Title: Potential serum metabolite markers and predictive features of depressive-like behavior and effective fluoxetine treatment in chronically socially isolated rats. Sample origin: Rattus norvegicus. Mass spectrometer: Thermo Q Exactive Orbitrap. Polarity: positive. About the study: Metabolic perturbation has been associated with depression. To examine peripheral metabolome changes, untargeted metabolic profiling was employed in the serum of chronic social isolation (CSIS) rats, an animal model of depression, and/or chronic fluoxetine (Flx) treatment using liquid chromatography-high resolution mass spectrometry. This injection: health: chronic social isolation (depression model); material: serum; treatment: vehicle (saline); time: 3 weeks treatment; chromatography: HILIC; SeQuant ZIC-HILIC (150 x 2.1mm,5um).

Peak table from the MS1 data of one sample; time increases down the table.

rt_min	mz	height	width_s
1.77	432.279	9.3e5	10
1.77	83.057	7.4e5	20
1.77	84.057	6.8e5	72
1.77	61.040	6.4e5	29
1.77	96.044	4.2e5	10
1.77	149.107	3.1e5	13
1.77	184.096	2.7e5	13
1.77	264.114	2.4e5	13
1.77	368.124	2.1e5	10
1.77	147.091	7.8e4	13
1.77	133.105	4.7e4	29
1.82	108.044	1.1e6	13
1.82	128.062	6.1e5	17
1.82	609.211	5.6e5	13
1.82	205.133	4.3e5	20
1.82	114.091	3.3e5	17
1.82	178.089	2.7e5	13
1.82	112.050	8.5e4	33
1.88	476.305	5.9e5	13
1.93	144.982	1.4e6	26
1.93	501.349	4.7e5	10
1.93	130.065	3.6e5	26
1.93	199.107	2.5e5	16
1.93	208.096	2.0e5	13
1.93	127.050	2.0e5	16
1.93	102.055	1.8e5	10
1.93	340.084	1.7e5	13
1.93	284.330	1.4e5	36
1.99	86.060	7.3e5	39
1.99	72.162	2.7e5	13
1.99	86.096	2.2e5	131
1.99	67.054	7.2e4	13
2.04	221.110	9.9e5	13
2.04	408.203	8.6e5	10
2.04	126.091	8.4e5	13
2.04	61.040	7.4e5	36
2.04	447.158	6.2e5	26
2.04	224.104	5.9e5	22
2.04	224.101	4.4e5	36
2.04	652.476	4.1e5	13
2.04	224.059	3.8e5	22
2.04	520.331	3.5e5	13
2.04	140.991	3.1e5	26
2.04	209.043	2.9e5	23
2.04	105.042	2.8e5	98
2.04	138.091	2.8e5	10
2.04	125.107	2.4e5	10
2.04	224.114	2.2e5	29
2.04	249.086	1.6e5	26
2.04	226.044	1.3e5	26
2.04	154.023	1.0e5	29
2.04	77.037	8.6e4	23
2.04	171.104	8.4e4	22
2.04	110.020	7.6e4	23
2.04	91.053	5.9e4	26
2.09	224.098	8.7e5	29
2.09	60.044	6.1e5	39
2.09	152.026	4.2e5	22
2.09	166.034	3.5e5	26
2.09	224.118	3.0e5	36
2.09	130.077	3.0e5	26
2.09	142.023	2.9e5	26
2.09	96.063	2.1e5	105
2.09	114.010	2.0e5	26
2.09	89.038	1.5e5	22
2.09	139.030	1.3e5	19
2.09	116.007	9.5e4	22
2.09	63.022	9.2e4	26
2.09	102.045	8.7e4	32
2.09	79.041	8.2e4	36
2.15	153.069	1.5e6	22
2.15	115.054	1.3e6	19
2.15	138.994	1.2e6	26
2.15	141.010	1.1e6	26
2.15	140.026	1.0e6	22
2.15	129.069	1.0e6	26
2.15	168.080	6.6e5	22
2.15	143.085	5.2e5	26
2.15	116.061	5.1e5	22
2.15	250.079	4.7e5	26
2.15	144.093	4.5e5	26
2.15	64.016	3.8e5	42
2.15	178.041	3.6e5	26
2.15	209.044	3.3e5	22
2.15	182.036	3.1e5	29
2.15	137.014	2.5e5	22
2.15	171.080	2.2e5	22
2.15	143.073	1.9e5	19
2.15	142.065	1.6e5	22
2.15	226.116	1.4e5	26
2.15	98.999	1.4e5	22
2.15	127.053	1.2e5	22
2.15	67.054	1.2e5	19
2.15	156.080	1.1e5	19
2.15	542.823	9.0e4	36
2.15	106.052	7.9e4	32
2.20	248.083	1.1e6	26
2.20	154.077	8.4e5	26
2.20	227.078	6.5e5	26
2.20	172.088	4.0e5	26
2.20	449.155	3.9e5	26
2.20	224.043	3.3e5	16
2.20	224.171	3.0e5	26
2.20	144.056	2.4e5	26
2.20	207.070	2.3e5	29
2.20	84.081	2.1e5	127
2.20	170.081	2.0e5	26
2.20	101.037	1.8e5	26
2.20	223.990	1.8e5	26
2.20	167.038	1.5e5	26
2.20	77.038	1.2e5	16
2.20	138.009	1.1e5	26
2.20	170.096	1.1e5	36
2.20	221.128	1.0e5	19
2.20	149.014	9.5e4	26
2.20	76.039	8.5e4	36
2.25	130.159	3.0e5	141
2.25	284.330	9.1e4	46
2.25	124.075	8.6e4	16
2.31	749.141	8.7e5	10
2.31	564.357	2.9e5	13
2.31	226.143	7.9e4	13
2.36	60.045	5.4e5	69
2.36	74.096	3.8e5	89
2.42	125.071	1.4e5	13
2.42	231.133	1.2e5	10
2.42	137.060	1.1e5	10
2.42	89.042	2.0e4	27
2.42	79.990	1.7e4	23
2.47	217.118	2.5e5	13
2.47	440.194	1.8e5	13
2.47	261.144	1.6e5	13
2.47	351.016	1.6e5	13
2.47	146.081	1.5e5	17
2.47	176.091	1.4e5	13
2.47	158.081	1.3e5	17
2.47	198.076	8.1e4	33
2.47	223.144	5.7e4	13
2.47	112.076	4.4e4	20
2.47	238.107	3.7e4	17
2.47	628.536	3.0e4	23
2.47	368.125	2.2e4	17
2.53	144.982	1.3e6	33
2.53	475.334	9.2e5	13
2.53	190.017	6.0e5	10
2.53	281.149	2.8e5	13
2.53	64.016	2.3e5	23
2.53	96.044	1.5e5	13
2.53	167.073	1.5e5	17
2.53	202.107	5.4e4	17
2.53	141.113	4.2e4	33
2.53	169.097	4.2e4	17
2.53	876.556	4.1e4	30
2.53	209.092	3.3e4	30
2.53	60.081	3.2e4	33
2.53	102.055	3.0e4	37
2.53	136.021	2.3e4	27
2.53	67.029	2.0e4	27
2.58	104.107	6.9e5	59
2.58	88.039	5.4e5	50
2.58	307.074	1.8e5	13
2.58	608.384	1.6e5	17
2.58	264.143	1.3e5	30
2.58	250.147	9.6e4	13
2.58	384.346	4.0e4	30
2.58	126.066	3.6e4	30
2.58	151.075	3.5e4	13
2.58	124.058	3.2e4	27
2.58	230.247	2.6e4	27
2.58	93.045	2.3e4	30
2.58	168.123	2.1e4	17
2.58	80.037	1.9e4	20
2.64	331.986	6.2e5	13
2.64	329.988	4.5e5	13
2.64	74.096	3.9e5	17
2.64	123.085	1.8e5	66
2.64	333.983	1.5e5	13
2.64	626.461	1.5e5	13
2.64	203.117	1.3e5	13
2.64	120.081	1.2e5	17
2.64	168.076	1.1e5	13
2.64	212.149	8.8e4	20
2.64	250.128	6.0e4	20
2.64	252.053	4.8e4	10
2.64	100.039	4.3e4	37
2.64	183.076	3.9e4	17
2.64	224.164	3.9e4	17
2.64	256.299	3.8e4	30
2.64	182.009	3.1e4	33
2.64	515.313	2.7e4	17
2.64	294.227	2.5e4	23
2.69	373.134	4.6e5	13
2.69	132.047	3.1e5	13
2.69	108.048	2.3e5	13
2.69	90.037	1.9e5	13
2.69	375.130	1.6e5	13
2.69	290.122	8.0e4	13
2.69	151.058	7.0e4	13
2.69	249.105	3.4e4	17
2.69	133.076	2.8e4	17
2.75	147.076	8.1e5	13
2.75	83.058	5.5e5	37
2.75	598.430	4.4e5	17
2.75	129.066	4.3e5	10
2.75	221.110	4.3e5	17
2.75	405.371	1.7e5	17
2.75	652.477	1.6e5	10
2.75	172.040	1.6e5	13
2.75	127.039	1.4e5	13
2.75	384.120	1.2e5	13
2.75	195.057	8.5e4	13
2.75	255.112	7.1e4	20
2.75	166.086	6.5e4	33
2.75	265.110	6.5e4	27
2.75	430.375	5.9e4	33
2.75	424.112	5.4e4	13
2.75	180.102	3.8e4	30
2.75	175.086	3.2e4	17
2.75	227.102	3.1e4	13
2.75	123.080	2.9e4	23
2.75	447.382	2.5e4	17
2.81	251.084	1.3e6	13
2.81	139.050	1.2e6	13
2.81	210.148	8.1e5	17
2.81	84.057	5.9e5	40
2.81	242.075	3.3e5	23
2.81	245.094	2.3e5	10
2.81	144.065	2.2e5	23
2.81	255.133	2.1e5	10
2.81	366.335	1.8e5	13
2.81	219.094	1.5e5	13
2.81	181.097	1.5e5	10
2.81	147.055	1.3e5	10
2.81	204.086	9.8e4	13
2.81	177.065	9.2e4	40
2.81	206.102	9.0e4	23
2.81	301.175	8.5e4	10
2.81	235.089	8.4e4	40
2.81	152.070	7.9e4	17
2.81	124.075	7.9e4	17
2.81	150.054	6.8e4	20
2.81	343.339	6.7e4	13
2.81	188.091	6.6e4	10
2.81	182.081	6.1e4	10
2.81	368.351	6.1e4	27
2.81	103.955	5.4e4	20
2.81	132.055	5.3e4	43
2.81	171.138	4.7e4	33
2.81	154.050	4.5e4	37
2.81	152.107	4.4e4	30
2.81	338.341	4.4e4	23
2.81	107.060	4.3e4	17
2.81	126.055	4.3e4	33
2.81	105.110	4.3e4	33
2.81	226.106	4.2e4	23
2.81	142.086	4.1e4	17
2.81	83.071	3.9e4	27
2.81	118.122	3.9e4	30
2.81	87.055	3.8e4	13
2.81	272.185	3.7e4	13
2.81	382.104	3.6e4	20
2.81	119.089	3.6e4	37
2.81	100.112	3.5e4	33
2.81	369.352	3.1e4	30
2.81	328.320	3.0e4	30
2.81	692.403	3.0e4	17
2.81	122.060	2.5e4	27
2.81	105.044	1.9e4	33
2.81	151.086	1.9e4	23
2.86	414.130	6.5e5	13
2.86	522.596	3.9e5	13
2.86	213.123	2.6e5	17
2.86	146.060	2.4e5	13
2.86	208.096	1.4e5	20
2.86	207.076	1.3e5	10
2.86	154.086	1.3e5	13
2.86	168.065	1.2e5	13
2.86	652.409	1.1e5	13
2.86	140.070	7.5e4	13
2.92	130.050	1.2e6	16
2.92	195.112	9.2e5	17
2.92	466.315	8.2e5	13
2.92	166.049	6.4e5	29
2.92	483.342	5.1e5	13
2.92	148.075	4.2e5	13
2.92	148.039	1.7e5	13
2.92	170.117	1.7e5	17
2.92	70.065	1.1e5	95
2.92	199.107	1.1e5	13
2.97	163.058	4.1e5	13
2.97	120.065	1.5e5	13
2.97	83.069	6.0e4	20
3.03	237.105	7.4e5	13
3.03	153.069	5.4e5	10
3.03	116.053	3.8e5	16
3.03	495.652	1.1e5	13
3.08	554.152	1.6e6	13
3.08	556.149	6.0e5	13
3.08	130.077	4.1e5	19
3.08	144.056	2.4e5	19
3.08	238.036	2.2e5	16
3.08	130.073	2.0e5	19
3.08	182.036	1.8e5	23
3.08	152.062	1.7e5	23
3.08	250.079	1.6e5	19
3.13	165.046	1.6e6	19
3.13	151.031	1.4e6	19
3.13	115.053	1.1e6	16
3.13	475.190	9.5e5	23
3.13	141.010	8.4e5	16
3.13	140.026	8.3e5	19
3.13	416.110	6.7e5	19
3.13	143.085	5.7e5	16
3.13	154.077	5.2e5	23
3.13	138.994	4.3e5	19
3.13	653.200	4.1e5	13
3.13	125.010	3.4e5	19
3.13	172.088	3.1e5	23
3.13	118.065	3.0e5	23
3.13	142.023	2.4e5	23
3.13	143.007	2.2e5	23
3.13	101.037	1.9e5	19
3.13	138.009	1.8e5	23
3.13	60.274	1.5e5	19
3.13	67.054	1.3e5	19
3.13	91.949	1.2e5	23
3.13	155.081	1.2e5	26
3.13	182.985	8.4e4	39
3.13	67.053	8.2e4	23
3.19	239.089	1.1e6	23
3.19	60.023	1.1e6	19
3.19	238.122	9.9e5	23
3.19	129.070	8.7e5	23
3.19	153.069	7.8e5	16
3.19	116.061	6.1e5	23
3.19	248.083	4.2e5	19
3.19	144.093	3.9e5	19
3.19	237.091	3.1e5	19
3.19	67.042	2.9e5	124
3.19	240.137	2.8e5	23
3.19	149.015	2.6e5	19
3.19	114.010	2.5e5	19
3.19	513.164	2.5e5	16
3.19	141.069	1.8e5	32
3.19	167.039	1.7e5	19
3.19	185.120	1.5e5	16
3.19	91.053	1.1e5	23
3.19	181.054	9.7e4	23
3.24	137.014	3.5e5	19
3.24	127.053	1.5e5	23
3.24	83.049	8.0e4	29
3.30	83.063	4.5e5	16
3.35	177.046	5.9e5	19
3.35	137.045	4.9e5	13
3.35	142.077	2.7e5	32
3.35	179.025	2.2e5	16
3.35	375.209	2.0e5	16
3.35	179.043	1.9e5	19
3.40	223.051	1.5e6	10
3.40	205.041	6.9e5	13
3.40	368.424	5.2e5	13
3.40	170.117	3.2e5	19
3.40	152.070	3.1e5	10
3.40	120.065	2.0e5	26
3.40	171.149	9.7e4	29
3.46	640.440	1.2e6	13
3.46	61.042	8.3e5	13
3.46	184.060	3.7e5	16
3.46	227.102	3.0e5	23
3.46	335.021	2.9e5	13
3.46	429.371	9.8e4	19
3.46	208.096	7.8e4	13
3.46	415.133	7.0e4	19
3.51	61.043	9.1e5	9
3.51	102.062	7.0e5	16
3.51	61.035	5.5e5	13
3.51	61.045	4.7e5	13
3.51	253.048	3.2e5	19
3.51	363.067	2.7e5	19
3.51	72.081	1.7e5	108
3.51	400.114	7.6e4	23
3.56	103.063	1.3e6	13
3.56	224.098	1.1e6	10
3.56	115.054	1.0e6	13
3.56	140.026	9.1e5	13
3.56	104.107	7.0e5	32
3.56	270.314	5.1e5	13
3.56	168.080	5.0e5	10
3.56	166.049	5.0e5	13
3.56	153.027	4.9e5	13
3.56	402.130	4.9e5	19
3.56	342.335	3.8e5	16
3.56	140.991	3.1e5	16
3.56	224.062	2.9e5	16
3.56	178.041	2.8e5	13
3.56	182.036	2.4e5	13
3.56	114.010	2.4e5	16
3.56	130.065	2.3e5	19
3.56	370.367	2.3e5	19
3.56	272.258	1.9e5	16
